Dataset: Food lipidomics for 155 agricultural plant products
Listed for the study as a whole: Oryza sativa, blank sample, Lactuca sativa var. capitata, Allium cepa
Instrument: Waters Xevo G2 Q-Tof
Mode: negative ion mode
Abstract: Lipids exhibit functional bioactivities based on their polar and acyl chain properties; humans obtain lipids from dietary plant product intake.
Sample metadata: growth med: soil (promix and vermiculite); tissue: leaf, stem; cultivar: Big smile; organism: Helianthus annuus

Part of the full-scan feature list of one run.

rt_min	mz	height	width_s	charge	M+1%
9.29	692.441	2.7e2	2	-	-
9.29	870.631	2.0e2	2	-	-
9.30	144.885	1.7e2	2	-	-
9.31	696.475	5.8e2	6	-	-
9.31	938.523	2.6e2	2	-	-
9.31	187.941	1.8e2	3	-	-
9.31	696.460	5.8e2	2	-	-
9.31	758.448	1.7e2	1	-	-
9.31	109.041	7.2e2	1	-	-
9.31	123.054	2.1e2	4	-	-
9.31	951.510	1.9e2	2	-	-
9.32	320.719	3.2e2	1	-	-
9.32	101.932	2.2e2	2	-	-
9.32	148.051	1.7e2	10	-	-
9.32	485.276	1.7e2	3	-	-
9.33	670.453	5.0e2	2	-	-
9.33	691.448	3.3e2	2	-	-
9.33	124.046	1.8e2	5	-	-
9.33	1430.027	1.7e2	2	-	-
9.33	201.961	1.6e2	1	-	-
9.33	672.460	7.4e2	2	-	-
9.34	937.521	4.9e2	5	-	-
9.34	758.463	1.8e2	2	-	-
9.35	698.481	2.1e2	1	-	-
9.35	195.812	2.3e2	1	-	-
9.36	137.007	1.7e2	2	-	-
9.36	673.474	3.3e2	2	-	-
9.37	696.467	6.0e2	14	-	-
9.37	123.057	2.0e2	2	-	-
9.37	951.511	2.5e2	3	-	-
9.38	937.538	4.2e2	2	-	-
9.38	322.716	3.1e2	5	-	-
9.39	195.811	2.9e2	3	-	-
9.39	696.463	6.1e2	3	-	-
9.39	692.442	4.7e2	2	-	-
9.39	109.039	4.3e2	5	-	-
9.39	201.958	1.6e2	2	-	-
9.39	134.033	3.0e2	2	-	-
9.39	159.978	2.9e2	3	-	-
9.39	674.481	2.4e2	2	-	-
9.40	769.440	2.9e2	2	-	-
9.40	734.441	2.1e2	2	-	-
9.40	791.407	1.9e2	2	-	-
9.40	938.541	2.7e2	3	-	-
9.40	224.896	1.6e2	3	-	-
9.41	670.454	3.4e2	7	-	-
9.41	144.881	2.8e2	4	-	-
9.41	938.524	2.7e2	3	-	-
9.41	952.494	1.8e2	2	-	-
9.41	144.884	3.7e2	2	-	-
9.42	199.806	1.7e2	2	-	-
9.42	697.478	5.7e2	4	-	-
9.42	127.051	3.8e2	2	-	-
9.42	197.806	3.2e2	3	-	-
9.42	952.523	1.6e2	3	1	48
9.42	729.415	1.6e2	3	-	-
9.43	142.879	3.3e2	1	-	-
9.43	939.524	1.9e2	1	-	-
9.43	761.446	2.3e2	1	-	-
9.44	130.041	2.8e2	2	-	-
9.44	320.716	2.5e2	5	-	-
9.44	136.051	2.2e2	2	-	-
9.44	734.457	1.7e2	4	-	-
9.45	146.966	1.6e2	2	-	-
9.45	197.810	4.7e2	2	-	-
9.45	673.481	2.9e2	3	-	-
9.46	691.438	4.1e2	2	-	-
9.46	142.882	1.7e2	1	-	-
9.47	769.436	2.3e2	3	-	-
9.47	485.280	1.7e2	2	-	-
9.47	694.450	6.2e2	3	-	-
9.47	937.535	2.5e2	3	-	-
9.47	973.862	2.2e2	2	-	-
9.47	123.054	2.3e2	3	-	-
9.48	670.463	3.6e2	2	-	-
9.48	755.435	1.6e2	4	-	-
9.48	737.429	1.8e2	1	-	-
9.49	697.487	4.8e2	4	-	-
9.49	101.930	1.6e2	1	-	-
9.49	322.711	3.4e2	1	-	-
9.49	673.474	3.3e2	2	-	-
9.49	199.803	2.1e2	3	-	-
9.49	699.498	2.1e2	3	-	-
9.50	696.476	4.8e2	3	-	-
9.50	938.540	2.6e2	3	-	-
9.50	756.455	2.1e2	1	-	-
9.50	781.442	1.9e2	2	-	-
9.51	142.881	3.5e2	2	-	-
9.51	144.884	2.8e2	2	-	-
9.51	127.050	1.7e2	3	-	-
9.52	673.488	4.5e2	2	-	-
9.52	937.545	3.6e2	1	-	-
9.52	694.466	2.3e2	3	-	-
9.52	124.054	1.8e2	2	-	-
9.52	197.805	3.0e2	3	-	-
9.53	698.496	2.1e2	3	-	-
9.53	180.841	6.0e2	4	-	-
9.54	734.469	1.7e2	4	-	-
9.54	756.450	2.3e2	2	-	-
9.54	106.040	2.1e2	3	-	-
